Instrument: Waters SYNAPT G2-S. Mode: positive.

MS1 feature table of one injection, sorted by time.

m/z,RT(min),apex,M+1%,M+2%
187.123,3.50,1.8e3,-,-
122.060,3.50,1.5e3,-,-
164.071,3.50,1.5e3,-,-
241.071,3.50,1.5e3,-,-
188.071,3.50,1.5e3,-,-
435.127,3.50,1.4e3,-,-
223.060,3.50,1.1e3,-,-
227.102,3.50,1.1e3,-,-
243.112,3.50,1.0e3,-,-
389.123,3.50,9.5e2,-,-
195.064,3.50,8.5e2,-,-
131.086,3.50,8.3e2,-,-
287.054,3.50,8.2e2,-,-
124.112,3.50,8.1e2,-,-
292.118,3.50,8.0e2,-,-
229.118,3.50,7.8e2,-,-
353.082,3.50,7.5e2,-,-
302.075,3.50,6.9e2,-,-
417.102,3.50,6.1e2,-,-
151.038,3.50,5.0e2,-,-
290.122,3.50,4.7e2,-,-
443.237,3.50,4.4e2,-,-
340.102,3.53,1.9e3,-,-
121.040,3.53,1.1e3,-,-
227.091,3.53,7.5e2,-,-
144.399,3.53,6.1e2,-,-
254.102,3.53,5.1e2,-,-
493.279,3.55,2.2e3,22,-
137.071,3.55,2.1e3,-,-
238.094,3.55,6.2e2,-,-
144.327,3.55,4.8e2,-,-
144.430,3.55,4.8e2,-,-
241.113,3.55,4.6e2,-,-
144.283,3.55,4.3e2,-,-
144.381,3.56,8.0e2,-,-
144.359,3.56,6.0e2,-,-
144.414,3.56,4.9e2,-,-
144.274,3.56,4.7e2,-,-
334.112,3.56,4.1e2,-,-
196.083,3.58,1.3e3,-,-
114.091,3.58,6.5e2,-,-
111.063,3.58,4.6e2,-,-
144.255,3.58,4.1e2,-,-
222.098,3.60,7.6e2,-,-
144.182,3.60,4.5e2,-,-
182.058,3.60,4.2e2,-,-
155.118,3.62,8.0e2,-,-
144.373,3.62,5.4e2,-,-
170.081,3.63,1.7e3,14,-
151.112,3.63,1.7e3,13,-
158.081,3.63,1.5e3,-,-
123.117,3.63,1.4e3,-,-
601.186,3.63,1.3e3,23,16
416.264,3.63,9.5e2,-,-
124.076,3.63,6.9e2,-,-
726.203,3.63,6.5e2,-,-
688.586,3.63,6.2e2,60,-
343.161,3.63,5.9e2,-,-
144.304,3.63,4.3e2,-,-
261.180,3.65,1.7e3,25,-
102.055,3.65,1.6e3,-,-
208.133,3.65,1.3e3,20,-
428.188,3.65,1.0e3,-,-
185.129,3.65,6.7e2,-,-
813.599,3.65,6.6e2,-,-
814.596,3.65,6.6e2,-,-
688.579,3.65,6.4e2,58,-
144.389,3.65,4.9e2,-,-
144.351,3.65,4.9e2,-,-
239.139,3.67,2.1e3,-,-
134.096,3.67,1.8e3,11,-
209.128,3.67,1.0e3,-,-
144.395,3.67,6.2e2,-,-
144.426,3.67,6.1e2,-,-
803.125,3.67,4.6e2,-,-
197.128,3.68,7.7e2,-,-
144.378,3.68,6.9e2,-,-
144.405,3.68,6.8e2,-,-
752.594,3.68,4.1e2,-,-
128.018,3.70,7.9e2,-,-
141.102,3.70,4.7e2,-,-
247.201,3.74,1.1e3,-,-
165.102,3.75,2.3e3,-,-
225.159,3.75,1.7e3,-,-
773.075,3.75,1.1e3,-,-
209.128,3.75,7.9e2,-,-
177.102,3.75,6.7e2,-,-
278.132,3.75,5.5e2,-,-
398.033,3.77,5.4e2,-,-
223.143,3.77,4.5e2,-,-
183.112,3.77,4.4e2,-,-
332.133,3.80,1.4e3,23,-
172.108,3.80,8.9e2,-,-
175.123,3.80,7.7e2,21,-
155.118,3.80,6.2e2,-,-
171.149,3.82,1.1e3,-,-
143.118,3.82,7.5e2,-,-
138.103,3.82,7.5e2,-,-
120.102,3.87,7.5e2,-,-
181.096,3.87,5.5e2,-,-
